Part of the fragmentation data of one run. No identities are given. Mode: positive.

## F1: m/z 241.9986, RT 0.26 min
69.034, 0.037; 73.029, 0.047; 85.029, 0.047; 128.986, 0.038
138.054, 0.031; 139.008, 0.037; 144.019, 0.036; 145.007, 0.031
146.007, 0.081; 154.013, 0.046; 155.012, 0.043; 160.013, 0.052
161.012, 0.070; 167.013, 0.030; 176.017, 0.039; 186.032, 0.044
190.989, 0.116; 191.040, 0.040; 191.978, 0.059; 200.974, 0.097
201.006, 0.031; 218.984, 1.000; 219.017, 0.046; 225.123, 0.062
232.021, 0.031; 242.002, 0.060

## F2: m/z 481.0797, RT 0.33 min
173.030, 0.044; 180.975, 0.113; 198.985, 0.912; 203.040, 0.038
210.985, 0.051; 216.996, 0.191; 228.997, 0.248; 240.996, 0.260
247.006, 0.047; 252.996, 0.034; 259.007, 0.122; 282.998, 0.036
301.016, 1.000; 319.023, 0.273; 342.040, 0.033

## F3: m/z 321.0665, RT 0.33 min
155.019, 0.048; 173.029, 0.082; 201.024, 0.586; 213.025, 0.191
219.035, 1.000; 231.035, 0.228; 249.045, 0.098; 289.053, 0.031

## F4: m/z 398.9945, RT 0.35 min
53.912, 0.036; 158.997, 0.125; 177.008, 0.075; 179.087, 0.042
180.975, 0.127; 189.007, 0.056; 198.985, 1.000; 210.986, 0.070
216.995, 0.222; 219.016, 0.092; 228.996, 0.267; 240.996, 0.172
252.994, 0.048; 259.008, 0.058; 301.017, 0.677; 319.024, 0.127
339.198, 0.048

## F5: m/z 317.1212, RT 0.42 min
134.996, 0.031; 154.942, 0.076; 169.080, 0.027; 172.953, 0.112
173.012, 0.097; 189.007, 0.048; 190.963, 0.044; 191.023, 0.068
196.952, 0.075; 203.053, 0.364; 207.018, 0.036; 214.962, 0.330
226.963, 0.040; 232.973, 0.041; 285.061, 0.033; 300.017, 0.033
317.121, 1.000

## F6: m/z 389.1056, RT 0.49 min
51.961, 0.040; 130.114, 0.051; 141.020, 0.048; 207.951, 0.048
329.085, 0.101; 389.104, 1.000

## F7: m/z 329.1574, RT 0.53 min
58.936, 0.031; 66.957, 0.032; 123.044, 0.044; 134.820, 0.041
167.032, 0.060; 173.012, 0.056; 231.055, 0.042; 311.147, 0.066
329.157, 1.000

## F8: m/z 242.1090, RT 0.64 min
84.960, 0.061; 95.866, 0.055; 117.978, 0.045; 124.039, 0.115
196.133, 0.116; 200.092, 0.066; 201.043, 0.066; 219.054, 0.119
224.093, 0.073; 226.015, 0.041; 242.108, 1.000

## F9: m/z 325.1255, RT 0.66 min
189.044, 0.044; 283.761, 0.037; 307.116, 0.056; 325.126, 1.000

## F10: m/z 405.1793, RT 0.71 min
79.963, 0.033; 83.086, 0.034; 128.059, 0.034; 199.064, 0.328
217.075, 0.646; 227.059, 0.202; 235.085, 0.064; 245.070, 1.000
263.080, 0.147; 303.768, 0.046; 341.164, 0.091; 359.176, 0.104

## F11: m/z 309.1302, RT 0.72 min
251.089, 0.071; 251.895, 0.067; 255.119, 0.128; 257.133, 0.090
283.216, 0.058; 309.131, 1.000

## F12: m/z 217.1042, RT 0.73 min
53.002, 0.051; 56.965, 0.128; 97.028, 0.085; 118.046, 0.073
158.030, 0.055; 159.033, 0.081; 170.041, 0.074; 173.049, 0.078
185.064, 0.135; 185.080, 0.064; 191.066, 0.053; 194.070, 0.082
199.064, 0.884; 217.105, 1.000

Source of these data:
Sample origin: Homo sapiens
MS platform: Q Exactive
Study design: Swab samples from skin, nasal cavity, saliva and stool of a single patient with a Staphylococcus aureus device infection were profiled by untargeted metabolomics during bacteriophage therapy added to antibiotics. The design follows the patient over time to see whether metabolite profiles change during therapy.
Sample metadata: treatment: bacteriophage therapy with antibiotics; extract: ethanol-water (9:1); time: day 32; method: C18 reverse phase, positive ESI, Q Exactive; clinical group: Staphylococcus aureus device infection; material: feces swab
Dataset: Bacteriophage
Tags: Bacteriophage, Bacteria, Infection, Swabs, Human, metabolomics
